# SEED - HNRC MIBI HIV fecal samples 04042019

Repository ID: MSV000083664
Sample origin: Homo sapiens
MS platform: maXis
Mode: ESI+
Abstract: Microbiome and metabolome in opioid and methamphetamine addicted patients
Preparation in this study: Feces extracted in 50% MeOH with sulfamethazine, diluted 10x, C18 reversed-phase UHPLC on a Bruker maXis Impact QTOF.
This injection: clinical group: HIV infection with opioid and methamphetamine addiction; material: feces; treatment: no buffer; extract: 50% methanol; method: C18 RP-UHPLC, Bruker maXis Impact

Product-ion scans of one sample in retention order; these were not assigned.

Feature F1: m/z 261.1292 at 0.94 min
Abundant [above 40% of base peak]	261.1279
Less abundant [10-40%]	229.0476, 227.0681
Low abundance [below 10%]	101.0167, 259.0928, 205.0501

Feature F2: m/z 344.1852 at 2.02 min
Abundant [above 40% of base peak]	326.1742
Less abundant [10-40%]	308.1627, 344.1837, 327.1759
Low abundance [below 10%]	254.1158, 309.1668

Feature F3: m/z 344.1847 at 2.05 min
Abundant [above 40% of base peak]	326.1745
Less abundant [10-40%]	308.1639, 344.1846, 327.1767, 254.1161
Low abundance [below 10%]	282.1468, 309.1692, 272.1264, 328.1796

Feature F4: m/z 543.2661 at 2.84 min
Abundant [above 40% of base peak]	279.1324
Less abundant [10-40%]	110.0701, 336.2020, 439.1571, 195.0867, 280.1367, 510.1946, 70.0641
Low abundance [below 10%]	237.1311, 393.2232

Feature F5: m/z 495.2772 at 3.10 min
Abundant [above 40% of base peak]	437.2340
Less abundant [10-40%]	438.2394, 173.1261, 86.0946
Low abundance [below 10%]	129.0988, 110.0698, 201.1239, 136.0737, 338.1814, 84.0806

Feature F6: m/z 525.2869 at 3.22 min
Abundant [above 40% of base peak]	525.2862
Low abundance [below 10%]	84.0802, 129.0971, 229.1210, 86.0953, 228.1375, 199.0779, 121.0823

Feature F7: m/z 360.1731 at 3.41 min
Abundant [above 40% of base peak]	360.1708, 86.0962, 305.1547, 120.0792, 331.1708, 129.1008

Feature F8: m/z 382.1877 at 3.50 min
Abundant [above 40% of base peak]	382.1879
Less abundant [10-40%]	347.1662, 303.1409, 375.1957, 305.1664, 379.6846, 331.1725, 349.1767

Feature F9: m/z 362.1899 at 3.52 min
Abundant [above 40% of base peak]	362.1899, 89.0578
Less abundant [10-40%]	177.1097, 133.0834
Low abundance [below 10%]	144.0758, 360.1793, 359.6835, 207.0510, 233.0631, 251.0749

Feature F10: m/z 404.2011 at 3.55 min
Abundant [above 40% of base peak]	404.1988
Less abundant [10-40%]	391.1951
Low abundance [below 10%]	331.1701, 401.6930, 393.2098, 305.1527, 349.1749, 401.1939, 83.0492, 99.0424

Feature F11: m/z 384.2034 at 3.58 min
Abundant [above 40% of base peak]	384.2018
Less abundant [10-40%]	89.0579, 133.0844
Low abundance [below 10%]	177.1104, 381.6955, 233.0679, 382.1982, 144.0750, 277.0927, 381.1923

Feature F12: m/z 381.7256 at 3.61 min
Abundant [above 40% of base peak]	89.0579, 177.1109, 133.0850, 359.6781, 323.1827
Less abundant [10-40%]	222.1400

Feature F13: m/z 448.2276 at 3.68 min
Abundant [above 40% of base peak]	448.2271
Less abundant [10-40%]	86.0954, 305.1552, 99.0429
Low abundance [below 10%]	136.0768, 348.1761, 129.0990, 445.2307, 435.2195, 120.0790

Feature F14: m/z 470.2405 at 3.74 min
Abundant [above 40% of base peak]	470.2384
Low abundance [below 10%]	129.0996, 435.2162, 347.1708, 133.0816, 339.2233, 136.0764, 120.0799, 468.2349, 166.0829

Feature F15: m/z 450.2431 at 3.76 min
Abundant [above 40% of base peak]	450.2425
Less abundant [10-40%]	133.0840, 89.0582
Low abundance [below 10%]	177.1107, 144.0749, 447.2355, 447.7373, 233.0670, 221.1367, 166.0880

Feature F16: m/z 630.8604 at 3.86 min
Abundant [above 40% of base peak]	133.0858, 437.2344, 89.0585, 393.2092
Less abundant [10-40%]	177.1115, 481.2599, 305.1571, 129.0999, 525.2852, 261.1307

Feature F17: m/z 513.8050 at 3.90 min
Abundant [above 40% of base peak]	133.0843, 89.0584, 177.1103
Less abundant [10-40%]	144.0751, 221.1370, 166.0883
Low abundance [below 10%]	102.0661, 124.0798, 131.0683, 134.0871

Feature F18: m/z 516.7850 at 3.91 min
Abundant [above 40% of base peak]	516.7846
Less abundant [10-40%]	133.0840, 89.0587
Low abundance [below 10%]	177.1108, 144.0752, 513.7761, 221.1369, 166.0878, 514.2797, 188.1004

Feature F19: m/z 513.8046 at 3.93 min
Abundant [above 40% of base peak]	133.0842, 89.0586, 177.1097
Less abundant [10-40%]	144.0740, 221.1349, 166.0887
Low abundance [below 10%]	265.1606, 129.1009, 222.1404, 87.0419

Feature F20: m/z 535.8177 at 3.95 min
Abundant [above 40% of base peak]	133.0841, 89.0582, 177.1104
Less abundant [10-40%]	144.0749, 166.0888, 221.1374, 188.1011
Low abundance [below 10%]	102.0649, 178.1140, 80.0538

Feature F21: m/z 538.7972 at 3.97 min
Abundant [above 40% of base peak]	538.7970
Less abundant [10-40%]	133.0837
Low abundance [below 10%]	89.0592, 177.1105, 144.0755, 166.0894, 221.1350, 535.7838, 536.2796, 188.1013

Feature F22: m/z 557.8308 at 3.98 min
Abundant [above 40% of base peak]	133.0840, 177.1100, 89.0582, 144.0750
Less abundant [10-40%]	166.0883, 221.1363, 188.1002
Low abundance [below 10%]	134.0880, 102.0653, 210.1140

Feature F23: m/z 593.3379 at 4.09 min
Abundant [above 40% of base peak]	344.1713, 343.1639
Less abundant [10-40%]	593.3344, 345.1748, 469.2545, 468.2484
Low abundance [below 10%]	133.0825, 470.2582, 89.0581

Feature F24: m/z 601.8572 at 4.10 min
Abundant [above 40% of base peak]	133.0844, 89.0579
Less abundant [10-40%]	177.1109, 124.0795, 102.0666, 80.0524, 146.0920, 155.0983, 87.0416
Low abundance [below 10%]	537.2366

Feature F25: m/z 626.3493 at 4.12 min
Abundant [above 40% of base peak]	626.3500, 623.0326
Less abundant [10-40%]	624.0330, 133.0837
Low abundance [below 10%]	177.1103, 541.0104, 89.0588, 468.2478, 144.0751, 540.0046

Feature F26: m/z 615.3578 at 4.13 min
Abundant [above 40% of base peak]	492.2454, 202.0824, 315.1665, 190.0823
Less abundant [10-40%]	367.1599, 133.0842, 327.1713, 493.2475, 591.6520, 148.0720

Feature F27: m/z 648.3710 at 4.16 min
Abundant [above 40% of base peak]	648.3693
Less abundant [10-40%]	133.0858, 177.1126, 166.0925
Low abundance [below 10%]	89.0586, 645.3566, 124.0783, 144.0769, 393.2114, 90.0628

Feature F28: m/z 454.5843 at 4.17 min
Abundant [above 40% of base peak]	89.0601, 452.9128, 133.0874, 233.0713, 177.1124, 166.0880
Less abundant [10-40%]	120.0847, 188.1064, 277.0940, 221.1381

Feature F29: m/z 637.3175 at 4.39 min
Abundant [above 40% of base peak]	606.2726, 637.3163
Less abundant [10-40%]	98.0040, 607.2767, 545.2571, 550.2474, 228.1312, 493.2282, 580.2905, 519.2076

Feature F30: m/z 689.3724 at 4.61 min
Abundant [above 40% of base peak]	689.3737
Low abundance [below 10%]	202.9845, 129.0997, 70.0643

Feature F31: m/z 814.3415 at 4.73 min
Abundant [above 40% of base peak]	814.3408
Less abundant [10-40%]	756.2963, 628.2568
Low abundance [below 10%]	757.3011, 629.2597, 758.2974, 641.2888, 442.1576, 642.2886, 759.2967

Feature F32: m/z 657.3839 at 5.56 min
Abundant [above 40% of base peak]	657.3829
Low abundance [below 10%]	657.2798

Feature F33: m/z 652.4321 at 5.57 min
Abundant [above 40% of base peak]	177.1247, 221.1515, 133.0839, 652.4234, 165.0899, 89.0583
Less abundant [10-40%]	121.0618, 178.1294, 635.3967, 643.1329

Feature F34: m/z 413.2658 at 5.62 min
Abundant [above 40% of base peak]	413.2661
Less abundant [10-40%]	411.2500
Low abundance [below 10%]	411.2130

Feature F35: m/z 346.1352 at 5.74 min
Abundant [above 40% of base peak]	136.9195, 154.9310
Less abundant [10-40%]	172.9404
Low abundance [below 10%]	190.9505, 138.9149, 243.1639, 305.1080

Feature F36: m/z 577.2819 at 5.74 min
Abundant [above 40% of base peak]	311.1252
Less abundant [10-40%]	142.9370, 312.1283
Low abundance [below 10%]	313.1244

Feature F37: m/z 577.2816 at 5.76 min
Abundant [above 40% of base peak]	311.1251
Less abundant [10-40%]	142.9374, 312.1271
Low abundance [below 10%]	313.1232

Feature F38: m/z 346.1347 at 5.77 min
Abundant [above 40% of base peak]	136.9196
Less abundant [10-40%]	154.9301, 172.9407
Low abundance [below 10%]	305.1068, 243.1604, 138.9174, 190.9538, 341.1289

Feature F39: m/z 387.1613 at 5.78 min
Abundant [above 40% of base peak]	136.9200, 154.9304
Less abundant [10-40%]	172.9412, 305.1083, 341.1284, 323.1176
Low abundance [below 10%]	190.9512, 138.9149, 359.1411, 192.8761

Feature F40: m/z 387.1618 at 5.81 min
Abundant [above 40% of base peak]	136.9201, 154.9304
Less abundant [10-40%]	172.9404, 305.1072, 341.1296, 323.1172, 190.9520
Low abundance [below 10%]	192.8783, 138.9168, 359.1392

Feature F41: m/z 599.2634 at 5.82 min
Abundant [above 40% of base peak]	311.1248
Less abundant [10-40%]	142.9373, 312.1284, 313.1245
Low abundance [below 10%]	599.2625

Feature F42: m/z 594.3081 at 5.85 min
Abundant [above 40% of base peak]	311.1257
Less abundant [10-40%]	142.9369, 312.1280
Low abundance [below 10%]	313.1249

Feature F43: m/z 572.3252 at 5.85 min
Abundant [above 40% of base peak]	311.1252, 289.1435
Less abundant [10-40%]	120.9541, 142.9376, 522.3097
Low abundance [below 10%]	290.1452, 522.8116, 312.1273, 523.3176

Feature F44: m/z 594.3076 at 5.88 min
Abundant [above 40% of base peak]	311.1255
Less abundant [10-40%]	142.9367, 312.1283
Low abundance [below 10%]	544.3198, 544.8266

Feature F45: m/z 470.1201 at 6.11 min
Abundant [above 40% of base peak]	470.1209
Low abundance [below 10%]	384.0468, 426.1311, 133.0882, 386.0457, 89.0610, 434.2641, 121.0645, 428.1225, 147.0792

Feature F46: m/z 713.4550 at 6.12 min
Abundant [above 40% of base peak]	713.4558

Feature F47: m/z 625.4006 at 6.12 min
Abundant [above 40% of base peak]	622.0378, 625.4013
Less abundant [10-40%]	623.0402, 540.0122
Low abundance [below 10%]	477.9961, 558.0235

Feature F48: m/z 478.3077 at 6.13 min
Abundant [above 40% of base peak]	478.3063
Less abundant [10-40%]	133.0912, 89.0632
Low abundance [below 10%]	437.2581, 393.2289, 305.1716, 147.0863, 349.2003, 475.2983, 451.2536

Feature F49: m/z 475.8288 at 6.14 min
Abundant [above 40% of base peak]	133.0910, 89.0629, 437.2570, 147.0857, 393.2285, 305.1718, 349.1997, 177.1191
Less abundant [10-40%]	451.2527, 191.1142

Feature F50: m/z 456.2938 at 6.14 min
Abundant [above 40% of base peak]	456.2921
Less abundant [10-40%]	89.0631, 133.0910, 147.0863, 393.2301, 191.1147, 453.2825, 305.1718
Low abundance [below 10%]	451.2533, 437.2571

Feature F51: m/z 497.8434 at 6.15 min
Abundant [above 40% of base peak]	133.0909, 89.0629, 147.0865, 481.2860, 437.2574, 177.1196
Less abundant [10-40%]	393.2302, 495.2833, 349.2001, 191.1150

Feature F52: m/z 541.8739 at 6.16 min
Abundant [above 40% of base peak]	133.0919, 89.0636, 177.1203, 525.3163, 481.2891
Less abundant [10-40%]	437.2596, 144.0830, 147.0871, 393.2302, 539.3136

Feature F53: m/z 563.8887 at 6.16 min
Abundant [above 40% of base peak]	133.0916, 89.0633, 177.1204, 525.3173
Less abundant [10-40%]	481.2880, 144.0833, 437.2595, 393.2315, 539.3134, 147.0868

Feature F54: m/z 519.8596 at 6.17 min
Abundant [above 40% of base peak]	133.0919, 89.0631, 177.1204
Less abundant [10-40%]	481.2871, 147.0872, 437.2604, 144.0830, 495.2833, 393.2305, 349.2029

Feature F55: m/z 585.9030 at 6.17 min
Abundant [above 40% of base peak]	133.0917, 89.0633, 177.1205
Less abundant [10-40%]	525.3164, 569.3456, 166.0974, 144.0832, 481.2884, 437.2586, 221.1488

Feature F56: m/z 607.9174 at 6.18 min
Abundant [above 40% of base peak]	133.0919, 177.1199, 89.0630
Less abundant [10-40%]	144.0836, 525.3166, 166.0974, 569.3464, 481.2888, 188.1122, 437.2596

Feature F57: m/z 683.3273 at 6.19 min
Abundant [above 40% of base peak]	683.3266
Low abundance [below 10%]	133.0890, 277.2231, 177.1149, 233.1966, 89.0607, 165.0937, 603.4338, 563.3763, 583.3894

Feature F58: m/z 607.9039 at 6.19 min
Abundant [above 40% of base peak]	133.0886, 89.0604, 144.0793, 166.0931, 177.1151
Less abundant [10-40%]	569.3339, 188.1076, 525.3044, 481.2703, 437.2470

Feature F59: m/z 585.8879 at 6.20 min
Abundant [above 40% of base peak]	316.1931, 89.0606, 133.0886
Less abundant [10-40%]	177.1163, 569.3262, 525.3046, 188.1074, 166.0919, 481.2732, 102.0686

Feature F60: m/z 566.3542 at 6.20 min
Abundant [above 40% of base peak]	294.2114, 566.3521
Less abundant [10-40%]	295.2152
Low abundance [below 10%]	481.2757, 87.0443, 89.0610, 133.0891

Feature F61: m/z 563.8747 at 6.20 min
Abundant [above 40% of base peak]	294.2116
Less abundant [10-40%]	295.2139

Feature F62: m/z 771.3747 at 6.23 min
Abundant [above 40% of base peak]	771.3748
Low abundance [below 10%]	671.4396, 670.4370, 669.4332, 672.4416

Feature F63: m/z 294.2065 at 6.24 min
Abundant [above 40% of base peak]	294.2050
Less abundant [10-40%]	112.0360, 267.1865
Low abundance [below 10%]	266.1825, 284.1947, 223.1421, 242.1535, 285.1955, 260.1637, 164.0392

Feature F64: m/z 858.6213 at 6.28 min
Abundant [above 40% of base peak]	316.1862, 758.4784
Less abundant [10-40%]	317.1890, 757.4758, 759.4814

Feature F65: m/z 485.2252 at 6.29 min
Abundant [above 40% of base peak]	434.2544, 434.7566
Less abundant [10-40%]	485.2263, 435.2594
Low abundance [below 10%]	435.7652, 482.2155, 482.7188

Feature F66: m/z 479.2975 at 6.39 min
Abundant [above 40% of base peak]	479.2974
Less abundant [10-40%]	433.2318
Low abundance [below 10%]	313.2749, 434.2362, 314.2728, 308.2960, 381.1879, 171.0616, 415.2213, 195.0028

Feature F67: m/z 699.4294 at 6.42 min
Abundant [above 40% of base peak]	699.4296
Less abundant [10-40%]	696.3983
Low abundance [below 10%]	697.4114

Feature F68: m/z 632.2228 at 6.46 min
Abundant [above 40% of base peak]	292.0875, 454.1566, 163.0730
Less abundant [10-40%]	455.1568, 456.1551, 145.0630, 293.0926, 294.0829, 600.1877, 279.0801

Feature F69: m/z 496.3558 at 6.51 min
Abundant [above 40% of base peak]	184.0775
Less abundant [10-40%]	104.1087, 496.3546
Low abundance [below 10%]	125.0021, 185.0804, 313.2826, 86.0982

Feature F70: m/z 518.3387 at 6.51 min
Abundant [above 40% of base peak]	459.2616
Less abundant [10-40%]	104.1080, 460.2654, 146.9837, 313.2799, 133.0890, 233.1964, 451.2377
Low abundance [below 10%]	89.0615, 407.2173

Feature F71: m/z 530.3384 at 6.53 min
Abundant [above 40% of base peak]	133.0885, 233.1964, 277.2243, 121.0668, 89.0621
Less abundant [10-40%]	177.1168, 165.0949, 451.2466, 147.0822, 407.2185

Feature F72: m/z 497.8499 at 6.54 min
Abundant [above 40% of base peak]	121.0711, 133.0927, 233.2034, 89.0644, 184.0840, 177.1227
Less abundant [10-40%]	451.2585, 277.2326, 407.2300, 147.0879

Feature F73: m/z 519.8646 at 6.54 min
Abundant [above 40% of base peak]	133.0933, 121.0711, 233.2034, 89.0643, 177.1224, 277.2325
Less abundant [10-40%]	147.0882, 165.1002, 451.2585, 407.2303

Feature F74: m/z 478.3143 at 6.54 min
Abundant [above 40% of base peak]	478.3128, 121.0710
Less abundant [10-40%]	475.3040, 133.0930, 475.8055, 89.0643, 233.2034, 147.0880, 165.1001, 476.3065

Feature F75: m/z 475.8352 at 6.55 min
Abundant [above 40% of base peak]	121.0709, 133.0930, 89.0642
Less abundant [10-40%]	233.2035, 165.1000, 147.0883, 102.0729, 277.2334, 93.0745, 177.1227

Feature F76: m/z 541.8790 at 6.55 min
Abundant [above 40% of base peak]	121.0711, 133.0929, 539.3812, 89.0640, 233.2039
Less abundant [10-40%]	538.3781, 102.0727, 277.2325, 177.1227, 165.1007

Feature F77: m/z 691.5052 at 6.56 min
Abundant [above 40% of base peak]	277.2316, 233.2026, 133.0923, 89.0638
Less abundant [10-40%]	177.1214, 165.0993, 121.0705, 147.0877, 278.2354, 234.2062

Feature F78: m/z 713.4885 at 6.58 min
Abundant [above 40% of base peak]	713.4888

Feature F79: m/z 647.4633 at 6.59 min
Abundant [above 40% of base peak]	233.1980, 277.2259, 133.0896, 89.0620
Less abundant [10-40%]	121.0681, 165.0961, 147.0847, 177.1181, 278.2295, 234.2011

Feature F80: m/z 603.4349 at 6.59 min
Abundant [above 40% of base peak]	233.1979, 277.2259, 133.0896, 89.0620
Less abundant [10-40%]	121.0680, 165.0959, 147.0848, 177.1180, 278.2295, 234.2012

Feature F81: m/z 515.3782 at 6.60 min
Abundant [above 40% of base peak]	233.1979, 277.2260, 121.0680, 133.0896, 165.0959
Less abundant [10-40%]	89.0620, 147.0847, 234.2013, 278.2296, 177.1192

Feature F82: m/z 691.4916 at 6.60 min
Abundant [above 40% of base peak]	277.2260, 233.1979, 133.0896, 89.0620
Less abundant [10-40%]	177.1179, 165.0960, 121.0679, 147.0848, 278.2298, 234.2013

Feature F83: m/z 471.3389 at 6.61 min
Abundant [above 40% of base peak]	121.0651, 233.1926, 165.0921, 277.2190, 89.0599
Less abundant [10-40%]	133.0865, 147.0812, 234.1957, 149.0969, 209.1189

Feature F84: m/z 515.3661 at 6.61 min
Abundant [above 40% of base peak]	233.1924, 121.0652, 277.2193, 133.0865, 89.0600
Less abundant [10-40%]	165.0919, 147.0811, 234.1961, 278.2223, 177.1155

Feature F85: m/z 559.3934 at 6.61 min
Abundant [above 40% of base peak]	233.1923, 277.2193, 133.0864, 121.0651, 89.0599
Less abundant [10-40%]	165.0922, 147.0811, 177.1144, 234.1957, 278.2229

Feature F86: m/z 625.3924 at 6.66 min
Abundant [above 40% of base peak]	625.3924
Less abundant [10-40%]	622.0291
Low abundance [below 10%]	623.0315, 540.0061, 477.9892

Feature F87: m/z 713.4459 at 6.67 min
Abundant [above 40% of base peak]	713.4460

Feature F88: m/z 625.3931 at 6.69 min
Abundant [above 40% of base peak]	625.3926
Less abundant [10-40%]	622.0293
Low abundance [below 10%]	623.0316, 540.0058, 477.9895

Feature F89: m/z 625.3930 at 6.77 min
Abundant [above 40% of base peak]	622.0294, 625.3927
Less abundant [10-40%]	623.0326, 540.0064
Low abundance [below 10%]	477.9881

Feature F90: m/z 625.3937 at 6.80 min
Abundant [above 40% of base peak]	622.0300, 625.3928
Less abundant [10-40%]	623.0320, 540.0063
Low abundance [below 10%]	477.9884

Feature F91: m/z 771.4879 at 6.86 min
Abundant [above 40% of base peak]	771.4888
Low abundance [below 10%]	769.4761, 133.0815

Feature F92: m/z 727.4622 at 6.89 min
Abundant [above 40% of base peak]	727.4629
Low abundance [below 10%]	128.9520, 133.0814, 725.4454

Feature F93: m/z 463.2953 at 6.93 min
Abundant [above 40% of base peak]	463.3019
Less abundant [10-40%]	419.2556
Low abundance [below 10%]	420.2580, 199.0920, 127.0339, 451.2308, 243.1165, 337.1627, 144.0752

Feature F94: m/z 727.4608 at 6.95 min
Abundant [above 40% of base peak]	727.4615
Low abundance [below 10%]	133.0818

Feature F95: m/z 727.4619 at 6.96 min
Abundant [above 40% of base peak]	727.4618
Low abundance [below 10%]	707.4945, 133.0835

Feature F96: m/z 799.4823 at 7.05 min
Abundant [above 40% of base peak]	799.4832
Low abundance [below 10%]	796.5319, 277.2123, 234.1903, 233.1915, 797.5414

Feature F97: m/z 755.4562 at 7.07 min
Abundant [above 40% of base peak]	755.4562
Low abundance [below 10%]	752.5140, 87.0428, 133.0847

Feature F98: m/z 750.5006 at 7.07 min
Abundant [above 40% of base peak]	87.0428, 750.5009, 277.2135, 233.1900
Less abundant [10-40%]	165.0892, 149.0935, 133.0849, 219.1222, 131.0689, 321.2456

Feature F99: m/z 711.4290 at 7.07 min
Abundant [above 40% of base peak]	711.4294
Low abundance [below 10%]	708.4822, 277.2139

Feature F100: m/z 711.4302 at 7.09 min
Abundant [above 40% of base peak]	711.4302
Low abundance [below 10%]	708.4828, 87.0430, 277.2096, 233.1912, 709.4857
